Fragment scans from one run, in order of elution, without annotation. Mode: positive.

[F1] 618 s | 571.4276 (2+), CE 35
<mzs>133.0855 173.4562 173.4648 233.6010 221.1384 360.7933 227.2812 177.1118 395.6818 325.7664 168.5527 179.2536 148.5597 210.8835</mzs>
<intensities>100.00 89.84 66.31 49.56 48.66 48.05 44.78 44.12 43.36 42.97 39.82 39.16 38.89 38.77</intensities>

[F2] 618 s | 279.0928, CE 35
<mzs>194.0894 82.0600 126.0665 115.8412 113.9992 71.0855</mzs>
<intensities>100.00 66.02 63.62 59.96 58.74 56.30</intensities>

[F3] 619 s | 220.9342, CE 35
<mzs>90.9762 147.3595 173.4620 147.3413 147.3513 147.3786 147.3695 76.7726 115.3625 107.5546 120.3528 77.8245 141.8020 123.4971</mzs>
<intensities>100.00 74.95 72.71 54.39 52.73 47.73 43.19 34.91 34.64 34.06 33.62 33.01 32.67 32.37</intensities>

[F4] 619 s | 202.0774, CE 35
<mzs>202.0771 102.0910 116.9542 114.1217 125.9701</mzs>
<intensities>100.00 4.55 3.28 3.27 3.27</intensities>

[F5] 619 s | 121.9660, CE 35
<mzs>57.2716 105.6844 52.3053 65.1602 55.5829 103.4678</mzs>
<intensities>100.00 85.25 81.02 79.99 78.13 72.09</intensities>

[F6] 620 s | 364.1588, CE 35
<mzs>364.1591 173.4613 279.5620 172.5830 83.3646 73.2867 69.9025 84.6359 94.9668 109.6851</mzs>
<intensities>100.00 27.42 4.78 4.40 4.13 4.06 3.95 3.93 3.81 3.63</intensities>

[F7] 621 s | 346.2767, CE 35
<mzs>304.2298 75.0257 93.0363 117.0724 107.0565 231.8884 194.9770</mzs>
<intensities>100.00 79.88 70.61 54.79 33.57 31.05 30.69</intensities>

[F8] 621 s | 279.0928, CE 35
<mzs>173.4601 260.3675 82.5117 155.5691 67.5355 56.3725 245.1979 86.4204 95.1995 169.3581 253.3011 78.8311</mzs>
<intensities>100.00 40.21 38.57 38.57 37.87 37.72 36.67 35.60 35.38 34.13 34.06 32.42</intensities>

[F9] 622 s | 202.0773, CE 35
<mzs>202.0771 104.9185 125.0687 60.0145</mzs>
<intensities>100.00 3.15 3.12 3.03</intensities>

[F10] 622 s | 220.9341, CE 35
<mzs>90.9763 173.4590 54.7972 149.4450</mzs>
<intensities>100.00 95.56 24.79 22.66</intensities>

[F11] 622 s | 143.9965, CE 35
<mzs>98.0957 63.8466 132.4705 95.2485 81.5779 75.4052 71.5289 101.8586 132.6853 90.8545 110.7829 69.3316</mzs>
<intensities>100.00 93.85 91.75 84.81 84.52 83.25 82.47 80.76 78.61 78.03 76.46 75.34</intensities>

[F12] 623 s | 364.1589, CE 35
<mzs>364.1584 283.1548 180.2010 284.8697 267.9168 173.0266 82.1071 180.1187</mzs>
<intensities>100.00 3.38 3.26 3.16 2.99 2.97 2.84 2.75</intensities>

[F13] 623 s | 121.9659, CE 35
<mzs>94.0646 93.0569 57.0389 99.9156 113.0295 108.1106</mzs>
<intensities>100.00 96.96 90.80 80.73 79.51 77.01</intensities>

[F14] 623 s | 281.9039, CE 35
<mzs>139.1554 106.9802 99.9814 202.1708 184.9489 61.0312</mzs>
<intensities>100.00 96.48 93.36 91.11 90.48 85.50</intensities>

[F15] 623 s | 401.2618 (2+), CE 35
<mzs>173.4581 430.6353 375.1666 256.1366 89.0592 317.0172 342.8319 149.1560 197.1462 134.7220 126.0057 115.5525 102.8122 111.7741</mzs>
<intensities>100.00 58.30 53.17 52.98 49.98 48.73 47.61 47.27 39.79 38.67 38.57 35.18 33.69 33.64</intensities>

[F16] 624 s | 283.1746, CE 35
<mzs>70.0648 127.0863 137.9438 196.9604 225.1100 197.8300 241.1348 180.9765</mzs>
<intensities>100.00 54.49 35.11 30.66 29.91 29.69 28.74 28.66</intensities>

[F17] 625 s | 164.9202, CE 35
<mzs>73.9198 130.8467 65.9908 104.0772</mzs>
<intensities>100.00 96.34 86.62 78.52</intensities>

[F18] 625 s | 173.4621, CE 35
<mzs>173.4611 125.6119 96.7142 162.8882 51.3258 116.0698 106.4330 64.4294 80.1231 97.3047 51.1303</mzs>
<intensities>100.00 31.47 28.56 28.12 26.93 26.93 26.05 25.42 25.29 25.24 24.40</intensities>

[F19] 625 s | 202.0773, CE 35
<mzs>202.0770 155.1094 115.8959 192.7796 86.1227 54.0389</mzs>
<intensities>100.00 3.61 3.44 3.32 2.91 2.90</intensities>

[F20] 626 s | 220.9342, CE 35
<mzs>90.9763 144.9960 106.0364 61.8944</mzs>
<intensities>100.00 26.37 25.83 23.68</intensities>

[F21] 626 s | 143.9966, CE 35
<mzs>76.5981 118.2393 97.2164 87.2858 112.3434 90.7168 121.6473 129.3596 88.3617 63.0209 51.9275 50.2966</mzs>
<intensities>100.00 100.00 98.05 86.62 86.43 84.77 80.08 79.25 78.47 77.34 76.90 76.27</intensities>

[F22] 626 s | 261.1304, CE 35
<mzs>261.1301 173.4585 147.3563 147.3665 147.3763 147.3471 158.8968 175.7400 125.4163 61.5032 68.0384 147.3854 147.3362 75.4975</mzs>
<intensities>100.00 44.97 42.09 42.07 37.26 33.98 27.86 24.71 24.69 24.62 23.74 23.51 22.94 21.97</intensities>

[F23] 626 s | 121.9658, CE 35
<mzs>86.7311 52.5933 113.2099 60.0098 105.1671 96.4372 81.4760</mzs>
<intensities>100.00 94.19 91.11 90.79 89.44 87.40 84.94</intensities>

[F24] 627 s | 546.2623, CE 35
<mzs>94.1211 389.3439 312.1360 322.3997 380.8307 150.1978 223.8730</mzs>
<intensities>100.00 89.89 87.60 82.23 81.40 80.71 78.47</intensities>

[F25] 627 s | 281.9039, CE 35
<mzs>214.0056 60.9012 236.0640 207.9897 117.0430 217.9151 88.0083</mzs>
<intensities>100.00 81.25 79.74 62.94 61.47 61.38 54.93</intensities>

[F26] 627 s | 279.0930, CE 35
<mzs>177.8371 154.8351 145.1773 142.8795 102.9197 84.8985 83.9794</mzs>
<intensities>100.00 82.18 81.49 77.29 75.73 72.41 72.12</intensities>

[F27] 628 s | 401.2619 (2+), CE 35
<mzs>173.4628 89.0593 173.4543 220.7614 133.0855 270.3189 249.1701 242.9033 204.3033 186.6206 154.4931 207.9799 137.1175 174.9745</mzs>
<intensities>100.00 48.49 46.56 37.99 35.03 31.42 31.32 30.64 30.10 30.03 29.79 29.42 27.05 26.12</intensities>

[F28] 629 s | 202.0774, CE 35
<mzs>202.0772 173.4639 103.6876 100.3200 96.3736 184.4487 71.2578 64.2438 83.1477 77.0907 117.4444 74.5780 132.4591 69.7647</mzs>
<intensities>100.00 10.67 3.46 3.36 3.35 3.27 3.26 3.26 3.15 3.13 3.10 3.03 3.00 2.98</intensities>

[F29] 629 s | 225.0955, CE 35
<mzs>173.4575 225.0950 71.7353 104.2574 171.5344 147.0802 108.3828 87.5356 54.5872 194.8790 170.7424</mzs>
<intensities>100.00 24.83 24.68 24.04 21.35 20.62 20.54 20.29 20.00 19.51 19.34</intensities>

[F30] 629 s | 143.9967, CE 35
<mzs>98.0960 108.8169 76.6575 110.0711 121.3777 54.0843 56.1214</mzs>
<intensities>100.00 56.01 50.44 48.19 46.44 45.26 44.02</intensities>

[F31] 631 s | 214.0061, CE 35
<mzs>214.0058 60.0805 111.0548 137.1276 118.0197</mzs>
<intensities>100.00 67.09 31.05 17.97 16.56</intensities>

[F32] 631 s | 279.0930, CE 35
<mzs>270.9358 264.9887 59.9240 245.9893 109.9892 60.0345</mzs>
<intensities>100.00 97.90 95.46 95.02 93.21 88.67</intensities>

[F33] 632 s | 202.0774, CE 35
<mzs>202.0771 98.9750 111.1508 61.0170 154.1602</mzs>
<intensities>100.00 3.54 3.50 3.25 3.15</intensities>

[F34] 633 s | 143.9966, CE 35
<mzs>135.2090 84.9594 116.9720 140.8921 50.6104 54.7128 83.8542 56.7195</mzs>
<intensities>100.00 97.61 94.87 87.26 83.89 83.20 82.13 76.12</intensities>

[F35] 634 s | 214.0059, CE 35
<mzs>214.0060 55.9292 105.0698 81.0083</mzs>
<intensities>100.00 29.22 27.15 25.24</intensities>

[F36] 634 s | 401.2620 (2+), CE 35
<mzs>173.4603 147.3579 147.3488 147.3759 256.6015 147.3396 342.0298 589.3063 147.3666 473.8767 133.0855 89.0593 427.6379 147.3838</mzs>
<intensities>100.00 77.10 50.83 48.80 47.61 46.36 46.22 43.43 43.31 41.46 39.60 38.96 38.16 37.01</intensities>

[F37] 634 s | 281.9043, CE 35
<mzs>214.0057 66.8954 99.9594</mzs>
<intensities>100.00 16.37 16.03</intensities>

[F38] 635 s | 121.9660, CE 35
<mzs>93.0570 94.0650 72.0298 74.9431</mzs>
<intensities>100.00 99.91 74.45 69.84</intensities>

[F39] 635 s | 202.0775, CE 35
<mzs>202.0773 173.4567 173.4654 171.4410 91.7821 112.9155 103.7383 119.3642 121.3058 150.4193 88.8879 52.8499 112.2893 63.3694</mzs>
<intensities>100.00 9.03 8.61 4.01 4.00 3.99 3.65 3.63 3.60 3.54 3.50 3.39 3.31 3.24</intensities>

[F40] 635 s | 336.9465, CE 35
<mzs>246.9512 218.1693 263.1732 117.9207 74.9566 59.0602</mzs>
<intensities>100.00 52.83 49.44 46.36 43.14 43.04</intensities>

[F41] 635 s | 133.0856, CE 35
<mzs>72.0805 102.0984 83.0475 76.9785</mzs>
<intensities>100.00 15.30 13.81 13.05</intensities>

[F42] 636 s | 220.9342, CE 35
<mzs>90.9763 96.9967 102.9211 207.0373 61.8855 62.0711</mzs>
<intensities>100.00 26.34 25.88 24.77 24.71 22.34</intensities>

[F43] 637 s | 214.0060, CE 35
<mzs>214.0058 184.7937 207.1046 87.0405 125.0851 128.0834 79.9901 133.9078 86.0318</mzs>
<intensities>100.00 42.64 36.82 36.72 35.32 34.72 34.28 33.73 32.91</intensities>

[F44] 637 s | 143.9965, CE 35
<mzs>75.4951 90.0672 98.0962 61.1264 142.2911 65.8791 60.3472 62.4516 116.9719 54.7244 82.5799 79.7623 77.4583 76.6414</mzs>
<intensities>100.00 88.57 87.55 83.98 83.69 79.54 79.49 79.35 78.66 73.29 71.44 71.19 69.19 63.48</intensities>

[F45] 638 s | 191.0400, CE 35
<mzs>191.0397 58.0650 84.0441 59.0728 173.0284 90.9651 76.1094 165.8338 77.9145 85.9312 59.8990</mzs>
<intensities>100.00 28.76 27.08 19.14 14.09 13.24 12.43 11.82 11.76 11.69 11.63</intensities>

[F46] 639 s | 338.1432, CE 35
<mzs>338.1429 84.0271 187.1442 201.9147 285.9783 89.0453</mzs>
<intensities>100.00 4.63 4.36 3.99 3.81 3.75</intensities>

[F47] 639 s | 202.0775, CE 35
<mzs>202.0772 157.0314 166.2130 159.0406</mzs>
<intensities>100.00 3.14 3.14 2.85</intensities>

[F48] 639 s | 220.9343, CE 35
<mzs>90.9764 53.9079 98.0804 177.1655 66.0412</mzs>
<intensities>100.00 36.62 36.01 30.32 29.37</intensities>

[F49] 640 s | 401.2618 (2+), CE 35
<mzs>133.0855 565.6863 173.4571 394.8248 278.3654 298.0514 224.5295 160.9773 89.0594 239.7440 175.8273 144.4198 115.3982 149.3106</mzs>
<intensities>100.00 96.39 95.65 90.23 89.36 86.08 83.64 81.20 79.93 78.71 76.71 74.37 67.14 64.99</intensities>

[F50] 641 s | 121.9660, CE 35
<mzs>94.0648 95.4674 66.6081 53.6134 77.8385 59.1619 61.3273 91.4088 66.1113 94.1890 93.4524 61.4345</mzs>
<intensities>100.00 79.35 75.98 75.10 74.95 73.34 72.22 71.88 68.75 68.07 67.97 65.48</intensities>

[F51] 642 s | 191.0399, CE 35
<mzs>191.0398 173.0293 58.0649 120.0442 55.9291</mzs>
<intensities>100.00 28.96 8.39 6.43 5.62</intensities>

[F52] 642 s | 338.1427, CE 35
<mzs>338.1430 173.4612 147.3536 147.3633 147.3437 147.3721 147.3357 62.5694 84.4689 147.3805 70.5822 308.4651 104.1582 87.0134</mzs>
<intensities>100.00 10.02 7.31 6.77 6.71 4.91 3.94 3.90 3.74 3.68 3.65 3.64 3.51 3.45</intensities>

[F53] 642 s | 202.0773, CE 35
<mzs>202.0772 102.0909 57.0348 96.0809 52.9699</mzs>
<intensities>100.00 4.14 3.35 3.23 3.00</intensities>

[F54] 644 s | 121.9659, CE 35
<mzs>117.8931 79.0182 60.0171</mzs>
<intensities>100.00 82.67 75.23</intensities>

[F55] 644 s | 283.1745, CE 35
<mzs>70.0649 129.1016 169.1081 72.0804 107.9153 222.8874 267.0947 180.1275</mzs>
<intensities>100.00 70.31 42.11 38.06 33.30 32.96 32.01 30.96</intensities>

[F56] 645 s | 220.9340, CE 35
<mzs>90.9762 147.0719 146.0679 134.0401 133.0363 202.1748 129.9289 138.0972 105.9484 90.9457</mzs>
<intensities>100.00 69.48 43.51 41.46 40.50 33.64 30.62 28.15 27.44 26.29</intensities>

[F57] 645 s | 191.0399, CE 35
<mzs>191.0397 173.0291 126.0720 85.9168 90.9606 177.0555</mzs>
<intensities>100.00 26.88 13.81 12.02 11.88 11.85</intensities>

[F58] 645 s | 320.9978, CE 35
<mzs>191.0396 253.0096 199.1774 79.0401 118.9267 94.0836 319.1915 120.1162</mzs>
<intensities>100.00 66.80 62.94 62.79 61.33 59.47 58.84 58.40</intensities>

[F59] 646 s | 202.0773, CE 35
<mzs>202.0772 173.4606 147.3611 147.3698 147.3508 147.3407 147.3796 102.0914 55.0951 66.6039 80.3211 63.3829 92.8093 77.4689</mzs>
<intensities>100.00 8.45 7.53 6.88 5.70 4.63 4.32 4.20 4.06 3.71 3.61 3.45 3.45 3.26</intensities>

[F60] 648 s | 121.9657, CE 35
<mzs>94.0648 108.8506 82.8993 105.0692 68.8997</mzs>
<intensities>100.00 90.71 88.18 85.50 74.75</intensities>

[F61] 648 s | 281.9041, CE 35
<mzs>90.9762 164.2031 276.1852</mzs>
<intensities>100.00 35.72 34.47</intensities>

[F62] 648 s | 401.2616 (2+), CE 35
<mzs>147.3581 173.4593 177.1113 147.3675 133.0853 733.9307 147.3483 558.3324 147.3871 434.4014 544.0204 89.0593 173.4667 241.1103</mzs>
<intensities>100.00 91.75 86.23 69.58 64.06 63.87 60.25 59.47 58.79 58.20 57.96 57.32 56.64 56.20</intensities>

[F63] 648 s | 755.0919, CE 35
<mzs>171.0759 357.0453 726.5848 576.9223 86.0962 508.0793 362.4424 363.1723 215.1142 317.0389 133.0856 218.8889 210.8129 187.0058</mzs>
<intensities>100.00 97.02 96.34 85.79 81.64 81.59 75.98 74.22 74.17 74.17 73.29 70.41 67.77 64.84</intensities>

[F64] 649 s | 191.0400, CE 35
<mzs>191.0398 58.0648 92.1001 71.9605 59.9527</mzs>
<intensities>100.00 91.41 60.06 54.15 50.63</intensities>

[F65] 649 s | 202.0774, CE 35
<mzs>202.0772 187.9427 155.0669 60.9937 138.9929</mzs>
<intensities>100.00 3.71 3.40 3.36 3.30</intensities>

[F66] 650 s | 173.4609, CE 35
<mzs>173.4624 125.9222 66.6107 145.4692 58.0839 59.8310 51.4070 71.5420 64.6923</mzs>
<intensities>100.00 20.07 19.84 19.08 18.18 17.30 17.19 17.03 16.94</intensities>

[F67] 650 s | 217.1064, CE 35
<mzs>173.4603 80.9475 217.1051 77.3422 111.0436 73.3735 61.0952 129.7946 126.4607 64.8334 61.2032 94.8054 53.4336 94.6278</mzs>
<intensities>100.00 51.86 27.15 20.94 20.41 19.64 19.63 18.97 18.36 17.75 17.21 16.80 16.75 16.25</intensities>

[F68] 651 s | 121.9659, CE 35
<mzs>55.8759 75.5355 63.5063 80.6692 50.4330 100.9089 51.8168</mzs>
<intensities>100.00 92.34 87.09 85.93 83.39 82.53 82.19</intensities>

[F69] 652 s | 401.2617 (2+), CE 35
<mzs>173.4627 485.4377 734.2726 601.3592 315.1662 556.5534 89.0594 305.4443 163.6372 224.0100 162.6011 144.4175 134.6573 107.5729</mzs>
<intensities>100.00 59.52 57.52 52.49 51.42 49.39 48.51 47.49 46.19 42.09 38.21 34.62 34.28 33.59</intensities>

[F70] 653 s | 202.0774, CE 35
<mzs>202.0772 173.4635 69.0354 124.1767 52.8671 61.5846 165.7569 61.6023 87.8839</mzs>
<intensities>100.00 6.35 4.26 3.51 3.31 2.96 2.94 2.91 2.78</intensities>

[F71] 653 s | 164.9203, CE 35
<mzs>51.8213 89.7413 106.3662 59.9858 63.1042 97.1376 58.9767 64.7837</mzs>
<intensities>100.00 96.39 95.95 89.99 88.33 85.79 84.42 82.32</intensities>

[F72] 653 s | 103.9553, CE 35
<mzs>58.0649 62.9288 67.9399 102.0602</mzs>
<intensities>100.00 63.28 44.12 37.35</intensities>

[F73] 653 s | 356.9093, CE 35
<mzs>220.9343 90.9763 288.9206 188.9244 332.7642 246.2709 334.3734 80.9377 72.0114</mzs>
<intensities>100.00 99.76 41.94 28.86 27.49 26.25 25.68 25.44 24.93</intensities>

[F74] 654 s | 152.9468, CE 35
<mzs>147.3584 147.3665 147.3489 95.6042 62.1915 68.5466 63.7000 63.6680 61.1839 55.2593 121.9381 50.5597 53.4610</mzs>
<intensities>100.00 71.48 64.16 42.43 42.31 39.87 39.11 38.31 37.04 36.50 35.74 34.18 33.96</intensities>

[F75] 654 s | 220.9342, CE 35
<mzs>173.4614 90.9763 58.1092 106.0240 64.9250 159.7439 85.6241</mzs>
<intensities>100.00 97.80 23.29 22.99 22.97 21.00 20.04</intensities>

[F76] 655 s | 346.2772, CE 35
<mzs>75.0258 304.2296 93.0361 117.0726 98.9287 217.1331 244.2103 260.0044 175.9889 84.0276</mzs>
<intensities>100.00 98.49 87.40 61.87 33.67 33.08 32.18 31.91 30.71 29.76</intensities>

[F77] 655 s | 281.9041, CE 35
<mzs>173.4617 147.3647 147.3558 147.3735 147.3461 185.4298 147.3841 140.8964 146.6402 66.1974 59.8107 56.5459 94.9176 147.3375</mzs>
<intensities>100.00 80.13 67.63 62.26 50.63 48.10 46.22 44.14 43.48 41.46 41.33 39.36 38.70 38.28</intensities>

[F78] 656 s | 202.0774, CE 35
<mzs>202.0772 55.0439 159.0212 155.0090 139.8322</mzs>
<intensities>100.00 4.70 3.68 3.58 3.36</intensities>

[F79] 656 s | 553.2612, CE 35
<mzs>553.2610 383.1918 286.1388 171.0756 89.0594 147.0149 379.9702 319.8268 90.0230</mzs>
<intensities>100.00 44.34 28.22 21.13 20.03 16.69 16.27 15.70 13.85</intensities>

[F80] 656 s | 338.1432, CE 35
<mzs>338.1430 167.1809 317.3639 75.1046 219.1114 75.9951 207.9701</mzs>
<intensities>100.00 11.81 10.78 10.46 10.06 9.78 9.70</intensities>

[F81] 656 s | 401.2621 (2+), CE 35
<mzs>147.3623 173.4605 147.3533 147.3443 147.3720 89.0594 133.0854 584.1600 621.2499 598.4317 334.1974 210.4929 426.7290 220.0589</mzs>
<intensities>100.00 98.93 82.28 79.83 77.93 71.39 68.75 64.55 63.77 63.57 58.30 57.86 53.81 53.42</intensities>

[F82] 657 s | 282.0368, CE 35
<mzs>90.9764 159.1323 257.0668 218.8074 95.0393 61.9286</mzs>
<intensities>100.00 67.37 66.54 62.50 58.37 53.20</intensities>

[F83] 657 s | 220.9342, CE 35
<mzs>90.9763 182.1683 61.0751 171.9828</mzs>
<intensities>100.00 40.04 33.35 33.23</intensities>

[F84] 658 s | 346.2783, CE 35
<mzs>93.0362 304.2294 75.0257 286.2189 117.0725 126.0647 72.0185 211.7574 151.0583</mzs>
<intensities>100.00 82.91 72.71 38.33 29.35 28.88 27.78 22.64 21.46</intensities>

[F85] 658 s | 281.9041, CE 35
<mzs>90.9762 239.0310 213.2105 85.0601 89.9044 95.0508 182.0215</mzs>
<intensities>100.00 80.72 71.77 65.67 65.36 62.94 62.56</intensities>

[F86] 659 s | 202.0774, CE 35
<mzs>202.0773 85.0645 94.8778 166.1425 166.7974 58.8963</mzs>
<intensities>100.00 4.35 3.36 3.34 3.31 3.28</intensities>

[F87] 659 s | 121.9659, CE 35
<mzs>119.9686 76.9808</mzs>
<intensities>100.00 84.36</intensities>

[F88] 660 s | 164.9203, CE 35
<mzs>78.8733 98.3843 91.7568 54.8550 78.8183 60.9159 70.1331 64.5921 78.5392 73.0901</mzs>
<intensities>100.00 96.63 96.00 90.87 89.60 86.28 84.52 84.33 83.59 81.30</intensities>

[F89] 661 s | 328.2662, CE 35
<mzs>98.9837 93.0362 75.0258 117.0725 89.0594 141.8656 149.9572 72.0258</mzs>
<intensities>100.00 48.51 34.64 27.25 25.17 15.37 15.19 14.38</intensities>

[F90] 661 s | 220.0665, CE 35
<mzs>177.0603 58.0650 220.0665 85.0541 82.0858 152.1075 130.1019 69.0462</mzs>
<intensities>100.00 78.61 68.07 47.85 43.87 40.84 40.36 38.99</intensities>

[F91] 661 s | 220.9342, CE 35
<mzs>90.9763 117.0696 127.1303 174.8465 64.0378 67.0754 141.1754 130.0359 77.9570 92.9092 76.0161</mzs>
<intensities>100.00 31.40 28.56 23.54 23.39 22.71 21.79 21.61 21.09 20.56 20.42</intensities>

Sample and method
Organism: Homo sapiens
Mass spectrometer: Obitrap ID-X Tribrid
Material: tibial bone
Decomposition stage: Skeletonised
Method: HILIC, positive ESI, metabolomics
Clinical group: deceased body donor
Time: 219 days post-mortem
Title: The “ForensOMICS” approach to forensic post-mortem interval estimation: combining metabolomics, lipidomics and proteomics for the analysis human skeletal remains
